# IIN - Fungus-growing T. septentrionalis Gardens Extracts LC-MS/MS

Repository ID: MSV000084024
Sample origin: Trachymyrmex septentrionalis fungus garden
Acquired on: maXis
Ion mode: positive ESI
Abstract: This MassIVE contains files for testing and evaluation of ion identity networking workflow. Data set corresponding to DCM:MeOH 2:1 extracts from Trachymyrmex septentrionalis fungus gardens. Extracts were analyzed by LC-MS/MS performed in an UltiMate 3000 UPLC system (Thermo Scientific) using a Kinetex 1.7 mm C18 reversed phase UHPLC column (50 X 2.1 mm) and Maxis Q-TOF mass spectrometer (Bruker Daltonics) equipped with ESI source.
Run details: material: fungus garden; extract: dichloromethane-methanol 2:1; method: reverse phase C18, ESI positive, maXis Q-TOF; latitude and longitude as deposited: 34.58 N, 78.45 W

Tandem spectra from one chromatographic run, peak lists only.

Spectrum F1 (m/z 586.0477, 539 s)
         #    peak_mz      int %
================================
         1   558.0175        100
         2   586.0473         29
         3   411.3748         16
         4   365.3578         16
         5   413.9777         15
         6   257.2338         15
         7   243.1689         14
         8   164.9597         14
         9   524.4319         12
        10   150.1334         11
        11   266.2005         11
        12   233.0928         11
        13   455.9910         11
        14   475.9782         11

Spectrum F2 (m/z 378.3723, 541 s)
         #    peak_mz      int %
================================
         1   298.3083        100
         2   378.3676         68
         3   296.2998         48
         4   128.1023         30
         5   284.3002         25
         6   143.1243         22
         7    97.0842         19
         8   223.1474         17
         9   169.0945         16
        10    95.0867         15
        11   278.2900         15
        12   331.1371         15
        13   142.1243         15
        14   299.3045         14

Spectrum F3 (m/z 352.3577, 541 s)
         #    peak_mz      int %
================================
         1   352.3547        100
         2   102.0944         12
         3   167.9865         11
         4   298.3212         10
         5   270.2730          8
         6   283.1414          7
         7   215.1320          7
         8   231.1203          7
         9   156.1351          6
        10   282.1369          5
        11   270.2381          5
        12   336.1643          5
        13   130.1553          5
        14   168.9967          5

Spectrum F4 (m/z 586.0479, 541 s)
         #    peak_mz      int %
================================
         1   558.0175        100
         2   455.9907         21
         3   122.0996         14
         4   584.4545         13
         5   270.1875         13
         6   147.0135         13
         7   165.0478         12
         8   393.9666         12
         9   188.0096         11
        10   169.0824         10
        11   178.0853         10
        12   475.9981         10
        13   161.1319         10
        14   301.2824          9

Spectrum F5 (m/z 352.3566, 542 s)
         #    peak_mz      int %
================================
         1   352.3556        100
         2   270.2747         45
         3   168.0034         22
         4   281.2286         22
         5   130.1627         20
         6   236.1302         17
         7   243.2105         17
         8   350.1851         16
         9   195.8517         14
        10   298.3041         14
        11   197.0916         10
        12   337.1970          5

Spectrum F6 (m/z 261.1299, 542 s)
         #    peak_mz      int %
================================
         1   261.1294        100
         2   172.0810         11
         3   233.1355          9
         4   201.0894          7
         5   180.1484          4

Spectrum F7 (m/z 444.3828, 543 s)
         #    peak_mz      int %
================================
         1   256.2608        100
         2   338.3398         83
         3   257.2645         26
         4   107.0482         22
         5   339.3417         21
         6   444.3790          9
         7   111.1235          4
         8   113.1161          4
         9   108.0500          3
        10   149.1271          3
        11   112.1107          3
        12   246.1283          3
        13   276.1560          3
        14   100.0759          3

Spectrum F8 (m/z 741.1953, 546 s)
         #    peak_mz      int %
================================
         1   299.0635        100
         2   281.0500         80
         3   300.0601         56
         4   282.0519         54
         5   359.0303         54
         6   341.0135         54
         7   285.0099         50
         8   415.0371         49
         9   167.0541         45
        10   239.0880         39
        11   194.9986         37
        12   343.0182         37
        13   221.0832         36
        14   357.0717         35

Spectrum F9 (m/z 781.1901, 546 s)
         #    peak_mz      int %
================================
         1   781.1813        100
         2   356.0702         33
         3   282.0508         28
         4   373.0941         21
         5   355.0644         21
         6   719.5140         19
         7   120.0885         18
         8   105.0685         17
         9   117.0664         17
        10   299.0356         17
        11   392.2151         17
        12   223.0629         17
        13   221.1398         16
        14   245.0776         16

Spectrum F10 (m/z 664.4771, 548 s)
         #    peak_mz      int %
================================
         1   664.4774        100
         2   303.2275         39
         3   552.3541         32
         4   380.1996         30
         5   257.2254         28
         6   625.4258         18
         7   662.4987         16
         8   440.2299         16
         9   123.1141         14
        10   396.2415         12
        11   179.1067         12
        12   247.1672         11
        13   553.3641         10
        14   278.1409         10

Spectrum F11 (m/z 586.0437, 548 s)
         #    peak_mz      int %
================================
         1   558.0126        100
         2   586.0450         29
         3   173.1282         18
         4   193.1192         14
         5   257.2179         14
         6   475.9976         13
         7   403.2298         13
         8   350.1143         13
         9   397.1765         13
        10   289.9434         12
        11   450.3784         11
        12   127.8510         11
        13   255.1750         10
        14   266.1884         10

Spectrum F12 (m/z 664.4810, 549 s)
         #    peak_mz      int %
================================
         1   664.4734        100
         2   552.3527         47
         3   257.2261         40
         4   622.0214         34
         5   334.1939         27
         6   193.1232         26
         7   662.4792         25
         8   493.3287         24
         9   173.1284         23
        10   216.1389         23
        11   278.1407         21
        12   662.5189         19
        13   390.2664         18
        14   136.0552         17

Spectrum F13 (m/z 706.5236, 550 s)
         #    peak_mz      int %
================================
         1   706.5215        100
         2   594.4018         34
         3   595.4102         26
         4   482.2706         25
         5   579.3799         21
         6   579.3430         16
         7   418.2653         16
         8   464.2506         14
         9   173.1299         12
        10   455.2463         11
        11   564.5245         11
        12   594.3415         11
        13   336.1314         11
        14   327.0811         10

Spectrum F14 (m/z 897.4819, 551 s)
         #    peak_mz      int %
================================
         1   563.2292        100
         2   619.2919         67
         3   415.1717         39
         4   675.3502         36
         5   620.3001         23
         6   676.3542         23
         7   564.2300         17
         8   471.2379         12
         9   621.2910         11
        10   149.0591         10
        11   159.0798          7
        12   163.1129          7
        13   107.0529          7
        14   815.5248          7

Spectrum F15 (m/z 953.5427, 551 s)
         #    peak_mz      int %
================================
         1   563.2267        100
         2   731.4135         63
         3   619.2892         39
         4   676.3486         38
         5   415.1707         33
         6   564.2319         33
         7   675.3549         31
         8   620.2986         20
         9   471.2374         18
        10   149.0588         18
        11   732.4230         17
        12   677.3496         15
        13   565.2354         15
        14   231.0928         12

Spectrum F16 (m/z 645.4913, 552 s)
         #    peak_mz      int %
================================
         1   177.0870        100
         2   337.2327         30
         3   193.1167         30
         4   309.2018         24
         5   265.1763         16
         6   178.0876         12
         7   469.3477          6
         8   378.2284          5
         9   209.1507          5
        10   131.0539          4
        11   497.3967          4
        12   338.2450          4
        13   397.2865          4
        14   119.0762          4

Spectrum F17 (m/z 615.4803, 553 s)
         #    peak_mz      int %
================================
         1   177.0866        100
         2   193.1196         45
         3   337.2372         20
         4   223.0607         13
         5   195.0631         11
         6   197.0794         11
         7   309.2018          9
         8   469.3521          7
         9   241.0735          5
        10   497.3820          5
        11   169.0473          5
        12   151.0750          4
        13   167.0690          4
        14   325.2328          3

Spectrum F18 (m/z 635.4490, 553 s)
         #    peak_mz      int %
================================
         1   635.4434        100
         2   633.4278         26
         3   521.3022         12
         4   523.3350          9
         5   212.0969          8
         6   136.0744          7
         7   175.0659          7
         8   434.7985          7
         9   573.4528          6
        10   176.1498          6
        11   393.1704          6
        12   466.2418          6
        13   210.0314          5
        14   410.1960          5

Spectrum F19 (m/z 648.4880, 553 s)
         #    peak_mz      int %
================================
         1   177.0860        100
         2   286.1436         91
         3   378.2221         57
         4   304.1533         36
         5   265.1786         34
         6   276.1549         29
         7   337.2294         27
         8   322.1578         23
         9   469.3481         21
        10   309.2063         20
        11   109.0975         18
        12   462.2817         18
        13   509.4471         17
        14   193.1127         17

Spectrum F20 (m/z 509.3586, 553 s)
         #    peak_mz      int %
================================
         1   509.3580        100
         2   397.2337         70
         3   398.2399         24
         4   285.0861         20
         5   406.7853         15
         6   152.0781         15
         7   119.0823         14
         8   123.1216         14
         9   506.3426         14
        10   303.0648         12
        11   372.7876         11
        12   445.8009         11
        13   333.1509         11
        14   493.9945         11

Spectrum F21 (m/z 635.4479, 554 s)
         #    peak_mz      int %
================================
         1   635.4494        100
         2   633.4371         25
         3   523.3240         22
         4   521.3162         17
         5   502.2711         14
         6   501.2569          9
         7   409.1826          8
         8   135.1217          8
         9   633.3776          7
        10   297.1275          7
        11   522.3053          7
        12   525.3354          7
        13   467.2535          6
        14   121.0992          6

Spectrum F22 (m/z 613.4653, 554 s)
         #    peak_mz      int %
================================
         1   221.0408        100
         2   177.0859         92
         3   169.0478         82
         4   197.0793         67
         5   195.0628         54
         6   241.0669         50
         7   223.0565         50
         8   193.1184         32
         9   337.2272         27
        10   179.0338         25
        11   297.1315         23
        12   611.3867         22
        13   178.0948         21
        14   173.1302         20

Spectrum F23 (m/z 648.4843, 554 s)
         #    peak_mz      int %
================================
         1   286.1407        100
         2   378.2278         79
         3   245.1183         55
         4   304.1490         54
         5   190.1194         51
         6   177.0843         40
         7   322.1624         30
         8   406.2214         27
         9   287.1462         26
        10   360.2180         23
        11   342.2093         20
        12   407.2249         17
        13   226.1202         17
        14   462.2842         16

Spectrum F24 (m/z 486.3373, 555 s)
         #    peak_mz      int %
================================
         1   486.3346        100
         2   430.2643         27
         3   220.1094         16
         4   364.3516         15
         5   431.2751         13
         6   471.3133         13
         7   375.2212         13
         8   312.1892         12
         9   131.0855         11
        10   429.2732         11
        11   182.1921         10
        12   145.0954          9
        13   148.0789          9
        14   163.1170          8

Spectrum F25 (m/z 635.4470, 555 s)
         #    peak_mz      int %
================================
         1   635.4473        100
         2   633.4338         56
         3   523.3173         32
         4   521.2997         26
         5   409.1861         17
         6   522.3373         11
         7   134.1038          9
         8   633.1497          9
         9   410.1866          8
        10   574.4389          8
        11   376.2873          7
        12   466.2461          7
        13   174.1338          7
        14   249.1650          7

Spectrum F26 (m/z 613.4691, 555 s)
         #    peak_mz      int %
================================
         1   195.0667        100
         2   223.0597         99
         3   169.0500         94
         4   179.0337         60
         5   177.0866         53
         6   241.0707         52
         7   197.0789         33
         8   123.0794         31
         9   239.0542         29
        10   240.0592         27
        11   151.0772         25
        12   558.0123         24
        13   149.0646         23
        14   167.0698         22

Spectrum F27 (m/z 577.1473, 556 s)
         #    peak_mz      int %
================================
         1   410.1580        100
         2   187.1117         94
         3   243.1722         57
         4   354.0967         30
         5   577.1431         26
         6   411.1603         18
         7   167.9960         16
         8   412.1466         16
         9   201.1605         16
        10   165.9763         15
        11   466.3122         14
        12   215.1751         14
        13   382.1602         13
        14   216.0980         12

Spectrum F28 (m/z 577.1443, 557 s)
         #    peak_mz      int %
================================
         1   410.1634        100
         2   187.1112         61
         3   243.1736         38
         4   411.1602         24
         5   188.1145         17
         6   244.1783         15
         7   201.1653         13
         8   261.1300         13
         9   356.0883         10
        10   262.1100          8
        11   184.1674          8
        12   466.3107          7
        13   355.0938          7
        14   174.0933          7

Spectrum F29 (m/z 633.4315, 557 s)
         #    peak_mz      int %
================================
         1   633.4328        100
         2   521.3096         29
         3   409.1844         17
         4   585.3967         17
         5   105.0683         16
         6   339.1375         16
         7   167.9884         14
         8   388.0800         14
         9   363.2068         12
        10   363.2825         11
        11   257.1354         10
        12   465.2319         10
        13   522.3204         10
        14   631.4825         10

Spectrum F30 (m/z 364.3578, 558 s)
         #    peak_mz      int %
================================
         1   284.2943        100
         2   309.2268         23
         3   364.3543         19
         4   177.1652         12
         5   282.1312         11
         6   135.1380         11
         7   362.2880         11
         8   114.0844         10
         9   102.0856         10
        10   125.1326          9
        11   291.8838          8
        12   185.8863          8
        13   213.8981          7
        14   207.1376          7
